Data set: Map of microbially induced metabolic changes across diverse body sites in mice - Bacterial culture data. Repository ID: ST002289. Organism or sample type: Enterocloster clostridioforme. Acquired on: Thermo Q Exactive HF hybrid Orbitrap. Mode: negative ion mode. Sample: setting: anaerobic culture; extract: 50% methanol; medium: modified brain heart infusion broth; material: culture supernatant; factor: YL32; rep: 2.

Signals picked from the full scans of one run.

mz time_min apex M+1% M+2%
260.135 8.67 6.2e4 - -
549.214 8.67 5.3e4 - -
100.926 8.67 4.6e4 - -
283.103 8.67 2.7e4 - -
282.119 8.67 2.6e4 - -
312.130 8.67 1.6e4 - -
455.260 8.67 1.6e4 - -
260.087 8.67 1.5e4 - -
316.059 8.67 1.4e4 - -
373.182 8.67 9.7e3 - -
469.276 8.69 6.2e4 21 -
259.140 8.69 3.4e4 - -
128.928 8.69 3.0e4 - -
487.208 8.69 2.7e4 37 -
460.221 8.69 2.5e4 - -
375.114 8.69 2.4e4 - -
260.124 8.69 2.0e4 - -
303.166 8.69 1.8e4 - -
417.172 8.69 1.3e4 - -
84.938 8.69 1.2e4 - -
359.167 8.69 9.9e3 - -
317.181 8.69 9.3e3 - -
102.932 8.70 7.5e4 - -
142.928 8.70 7.0e4 - -
117.919 8.70 6.7e4 - -
117.928 8.70 6.6e4 9 -
129.936 8.70 6.5e4 - -
114.988 8.70 4.8e4 - -
226.965 8.70 4.1e4 - -
132.981 8.70 2.4e4 - -
174.925 8.70 2.4e4 - -
97.931 8.70 2.2e4 - -
160.935 8.70 1.8e4 - -
157.967 8.70 1.7e4 - -
102.988 8.70 1.6e4 - -
163.897 8.70 1.5e4 - -
189.920 8.70 1.3e4 - -
177.902 8.70 1.2e4 - -
223.907 8.70 1.2e4 - -
83.930 8.70 1.1e4 - -
147.946 8.70 1.0e4 - -
171.931 8.70 1.0e4 - -
157.900 8.70 1.0e4 - -
538.703 8.70 1.0e4 - -
233.930 8.70 9.5e3 - -
119.907 8.70 9.4e3 - -
302.145 8.71 2.2e4 - -
217.118 8.71 1.9e4 - -
347.192 8.71 1.2e4 - -
331.161 8.73 6.1e4 - -
301.161 8.73 5.5e4 - -
345.176 8.73 3.0e4 - -
361.171 8.73 1.8e4 - -
540.169 8.73 1.4e4 - -
375.187 8.73 1.1e4 - -
273.155 8.74 3.5e4 - -
621.198 8.74 2.5e4 - -
492.292 8.74 2.0e4 - -
210.949 8.74 1.9e4 - -
243.930 8.75 3.7e4 - -
145.013 8.75 2.7e4 - -
228.063 8.75 1.6e4 - -
414.281 8.75 1.5e4 - -
616.292 8.75 1.4e4 - -
288.107 8.75 1.0e4 - -
246.061 8.75 9.7e3 - -
103.003 8.75 9.4e3 - -
229.936 8.76 8.7e4 - -
216.927 8.76 7.1e4 - -
292.922 8.76 7.1e4 - -
198.892 8.76 5.8e4 - -
347.155 8.76 5.7e4 - -
188.941 8.76 4.3e4 - -
226.829 8.76 4.1e4 - -
296.818 8.76 3.9e4 - -
203.103 8.76 2.9e4 - -
241.891 8.76 2.5e4 - -
395.239 8.76 2.4e4 - -
134.865 8.76 2.1e4 - -
237.896 8.76 2.1e4 - -
382.074 8.76 2.1e4 - -
185.946 8.76 1.9e4 - -
186.933 8.76 1.9e4 - -
80.963 8.76 1.8e4 - -
224.881 8.76 1.7e4 - -
386.275 8.76 1.6e4 - -
314.904 8.76 1.5e4 - -
157.930 8.76 1.5e4 - -
179.883 8.76 1.4e4 - -
119.975 8.76 1.3e4 - -
390.868 8.76 1.2e4 - -
362.873 8.76 1.1e4 - -
195.886 8.76 1.1e4 - -
227.936 8.76 9.7e3 - -
333.998 8.76 9.6e3 - -
224.802 8.76 9.5e3 - -
180.899 8.76 9.3e3 - -
88.988 8.77 7.0e4 - -
180.930 8.77 2.3e4 - -
129.019 8.77 1.9e4 - -
133.014 8.77 1.8e4 - -
112.040 8.77 1.7e4 - -
101.024 8.77 1.6e4 - -
375.150 8.77 1.5e4 - -
190.017 8.77 1.5e4 - -
117.019 8.77 1.4e4 - -
251.875 8.77 1.4e4 - -
132.946 8.77 1.2e4 - -
111.008 8.77 1.2e4 - -
330.869 8.77 1.1e4 - -
198.917 8.77 1.1e4 - -
186.964 8.77 1.1e4 - -
304.066 8.77 9.6e3 - -
208.916 8.78 7.7e4 - -
117.928 8.78 7.6e4 - -
251.912 8.78 6.7e4 - -
87.008 8.78 4.6e4 - -
278.897 8.78 4.2e4 - -
216.853 8.78 3.6e4 - -
149.045 8.78 2.7e4 - -
504.145 8.78 2.6e4 27 -
402.197 8.78 2.2e4 - -
248.908 8.78 1.6e4 - -
180.921 8.78 1.3e4 - -
159.029 8.78 1.3e4 - -
136.862 8.78 1.2e4 - -
260.887 8.78 1.1e4 - -
115.003 8.78 9.4e3 - -
165.018 8.80 8.6e4 6 -
275.123 8.80 7.3e4 - -
161.045 8.80 7.0e4 7 -
296.064 8.80 6.5e4 12 31
178.948 8.80 6.4e4 - -
304.912 8.80 4.5e4 - -
96.987 8.80 3.7e4 - -
242.942 8.80 3.7e4 - -
515.317 8.80 2.7e4 - -
549.177 8.80 2.3e4 - -
531.192 8.80 2.2e4 21 -
403.134 8.80 2.0e4 18 -
550.188 8.80 2.0e4 64 -
164.926 8.80 1.9e4 - -
503.208 8.80 1.7e4 - -
310.878 8.80 1.1e4 - -
513.121 8.80 1.1e4 - -
278.980 8.80 1.0e4 - -
306.967 8.80 9.4e3 - -
96.987 8.81 6.3e4 - -
137.035 8.81 6.3e4 - -
114.934 8.81 3.9e4 - -
215.066 8.81 2.8e4 - -
96.951 8.81 2.6e4 - -
121.029 8.81 2.0e4 - -
195.905 8.81 1.4e4 - -
282.156 8.82 8.7e4 10 -
134.864 8.82 2.9e4 - -
118.966 8.82 1.1e4 - -
301.198 8.85 1.8e4 - -
398.250 8.85 1.4e4 - -
171.910 8.86 7.6e4 - -
273.192 8.86 2.4e4 - -
118.926 8.87 2.1e4 - -
117.918 8.88 5.7e4 - -
145.931 8.90 4.2e4 - -
100.926 8.90 3.9e4 - -
229.951 8.90 1.2e4 - -
146.927 8.90 1.2e4 - -
115.897 8.90 1.1e4 - -
273.977 8.91 2.0e4 12 -
157.967 8.92 2.0e4 - -
172.946 8.92 1.8e4 - -
569.681 8.92 1.1e4 57 -
188.949 8.93 2.7e4 - -
245.946 8.93 1.7e4 - -
100.926 8.95 5.8e4 - -
173.962 8.95 1.3e4 - -
243.967 8.96 8.9e4 8 -
261.977 8.96 1.1e4 - -
244.967 8.96 1.0e4 - -
578.686 8.97 3.7e4 43 -
146.927 8.98 1.6e4 - -
115.943 9.00 1.9e4 - -
202.957 9.00 1.3e4 - -
100.914 9.01 2.2e4 - -
101.924 9.02 1.6e4 - -
115.897 9.03 1.9e4 - -
102.937 9.03 1.9e4 - -
146.938 9.05 7.8e4 - -
146.923 9.05 4.5e4 - -
97.931 9.05 3.2e4 - -
117.924 9.05 2.4e4 - -
136.862 9.05 1.5e4 - -
233.930 9.06 1.1e4 - -
100.914 9.07 2.2e4 - -
146.927 9.07 1.8e4 - -
132.867 9.10 5.2e4 - -
134.864 9.10 2.8e4 - -
134.865 9.10 2.4e4 - -
100.926 9.11 6.7e4 - -
101.941 9.12 2.6e4 - -
145.926 9.14 2.0e4 - -
83.930 9.14 1.6e4 - -
144.955 9.14 1.1e4 - -
183.933 9.16 6.1e4 4 -
115.897 9.16 2.0e4 - -
98.971 9.17 9.7e3 - -
119.924 9.19 1.6e4 - -
146.921 9.20 5.7e4 - -
117.919 9.21 8.4e4 - -
100.926 9.21 6.4e4 - -
129.936 9.24 3.3e4 - -
115.897 9.25 1.9e4 - -
158.900 9.25 1.2e4 - -
84.938 9.26 1.0e4 - -
100.926 9.28 5.6e4 6 -
100.926 9.30 5.8e4 6 -
100.952 9.34 2.1e4 - -
100.926 9.35 5.8e4 - -
101.941 9.36 2.9e4 - -
100.952 9.38 2.1e4 - -
115.943 9.38 2.0e4 - -
136.892 9.38 1.4e4 - -
144.955 9.38 1.2e4 - -
189.920 9.39 2.8e4 - -
100.914 9.40 2.2e4 - -
144.891 9.40 1.1e4 - -
100.926 9.41 5.6e4 - -
134.896 9.41 1.1e4 - -
146.927 9.43 2.0e4 - -
186.903 9.43 1.1e4 - -
116.035 9.44 3.5e4 - -
128.928 9.44 3.3e4 - -
132.900 9.44 2.9e4 - -
331.106 9.44 2.0e4 - -
144.066 9.44 1.9e4 4 -
155.873 9.44 1.2e4 - -
145.931 9.45 2.3e4 - -
224.802 9.45 1.8e4 - -
119.924 9.45 1.5e4 - -
100.915 9.48 1.8e4 - -
97.931 9.50 2.8e4 - -
83.930 9.50 1.3e4 - -
179.055 9.52 3.8e4 - -
160.935 9.52 1.8e4 - -
145.931 9.53 2.3e4 - -
144.890 9.53 1.0e4 - -
100.926 9.54 6.1e4 - -
312.835 9.54 4.2e4 - -
115.943 9.55 1.8e4 - -
100.926 9.62 4.8e4 - -
100.914 9.63 1.8e4 - -
115.897 9.63 1.7e4 - -
146.927 9.64 1.6e4 - -
331.106 9.65 1.8e4 - -
286.093 9.65 1.2e4 - -
101.941 9.67 2.8e4 - -
100.914 9.67 2.0e4 - -
83.930 9.67 1.2e4 - -
115.943 9.68 1.6e4 - -
137.891 9.69 1.9e4 - -
100.926 9.70 4.7e4 - -
166.053 9.72 1.1e4 - -
145.931 9.73 1.9e4 - -
331.106 9.73 1.7e4 - -
146.927 9.77 1.7e4 - -
100.914 9.77 1.7e4 - -
114.934 9.78 2.7e4 - -
75.008 9.78 1.8e4 - -
116.035 9.79 3.8e4 6 -
117.924 9.79 2.0e4 - -
331.106 9.79 1.7e4 - -
100.926 9.81 4.5e4 - -
328.808 9.81 3.1e4 - -
97.931 9.81 2.3e4 - -
352.852 9.81 1.4e4 - -
119.924 9.81 1.2e4 - -
174.925 9.82 1.2e4 - -
101.941 9.83 2.1e4 - -
331.106 9.86 1.7e4 - -
117.055 9.87 1.2e4 - -
115.943 9.91 1.3e4 - -
114.933 9.92 2.2e4 - -
96.969 9.93 3.1e4 - -
100.926 9.96 4.4e4 - -
114.934 9.96 2.1e4 - -
101.941 10.00 2.2e4 - -
179.055 10.03 9.2e3 - -
115.944 10.05 1.0e4 - -
119.907 10.06 4.9e4 - -
146.927 10.07 1.3e4 - -
134.865 10.08 9.7e3 - -
119.924 10.08 9.3e3 - -
155.865 10.10 2.1e4 - -
331.106 10.10 1.4e4 - -
96.969 10.12 2.6e4 - -
101.941 10.15 1.8e4 - -
114.934 10.17 1.9e4 - -
207.836 10.18 6.8e4 - -
117.928 10.20 4.5e4 - -
100.926 10.20 3.8e4 - -
331.106 10.20 1.3e4 15 -
127.870 10.24 1.4e4 - -
115.897 10.24 1.0e4 - -
96.969 10.25 2.1e4 - -
146.927 10.29 1.2e4 - -
257.818 10.29 1.0e4 - -
96.969 10.31 2.3e4 - -
163.846 10.32 1.0e4 - -
142.050 10.34 1.9e4 - -
331.106 10.34 1.2e4 - -
96.969 10.36 1.9e4 - -
114.934 10.36 1.7e4 - -
207.836 10.41 8.2e4 - -
96.969 10.43 1.8e4 - -
114.934 10.43 1.7e4 - -
257.818 10.43 9.4e3 - -
180.973 10.45 1.5e4 - -
331.106 10.45 1.2e4 - -
117.919 10.53 3.5e4 - -
97.931 10.53 1.2e4 - -
257.818 10.53 1.1e4 - -
100.926 10.55 2.8e4 - -
144.066 10.55 1.4e4 - -
225.896 10.58 2.7e4 - -
127.870 10.58 1.4e4 - -
331.106 10.58 1.0e4 - -
215.867 10.59 7.1e4 - -
217.864 10.60 4.5e4 - -
125.873 10.60 2.6e4 - -
100.926 10.60 2.1e4 - -
96.969 10.67 1.4e4 - -
117.928 10.72 2.6e4 - -
116.035 10.73 2.4e4 8 -
117.919 10.74 2.8e4 - -
117.055 10.78 9.8e3 - -
116.035 10.79 2.4e4 - -
100.926 10.80 1.8e4 - -
96.969 10.80 1.3e4 - -
257.818 10.85 1.1e4 - -
197.807 10.89 5.1e4 - -
257.818 10.89 1.5e4 - -
199.804 10.91 2.5e4 - -
195.810 10.92 4.0e4 3 -
101.941 10.92 1.1e4 - -
117.928 10.94 2.7e4 - -
257.818 10.96 1.3e4 - -
117.919 10.97 2.6e4 - -
114.934 11.06 1.3e4 - -
137.891 11.06 1.0e4 - -
116.035 11.07 2.4e4 - -
100.926 11.07 1.9e4 - -
257.818 11.09 1.2e4 - -
117.928 11.11 2.7e4 8 -
117.919 11.15 2.8e4 - -
117.928 11.18 2.7e4 - -
114.934 11.18 1.3e4 - -
100.926 11.22 1.7e4 - -
101.941 11.22 1.1e4 - -
97.931 11.30 9.9e3 - -
331.106 11.31 1.0e4 18 -
117.919 11.34 3.1e4 - -
117.928 11.34 2.5e4 - -
144.066 11.36 1.3e4 - -
331.106 11.36 1.1e4 - -
101.941 11.40 9.6e3 - -
116.035 11.47 2.4e4 5 -
114.933 11.47 1.1e4 - -
100.926 11.49 1.8e4 - -
142.928 11.50 3.8e4 - -
117.918 11.51 3.0e4 - -
96.969 11.51 1.1e4 - -
116.035 11.55 2.3e4 - -
100.926 11.56 1.5e4 - -
96.960 11.56 1.1e4 - -
114.933 11.59 1.2e4 - -
100.926 11.69 1.5e4 - -
117.918 11.70 2.9e4 - -
331.106 11.74 1.0e4 - -
142.928 11.82 3.9e4 - -
117.918 11.83 2.6e4 - -
100.926 11.89 1.4e4 - -
116.035 11.90 2.1e4 - -
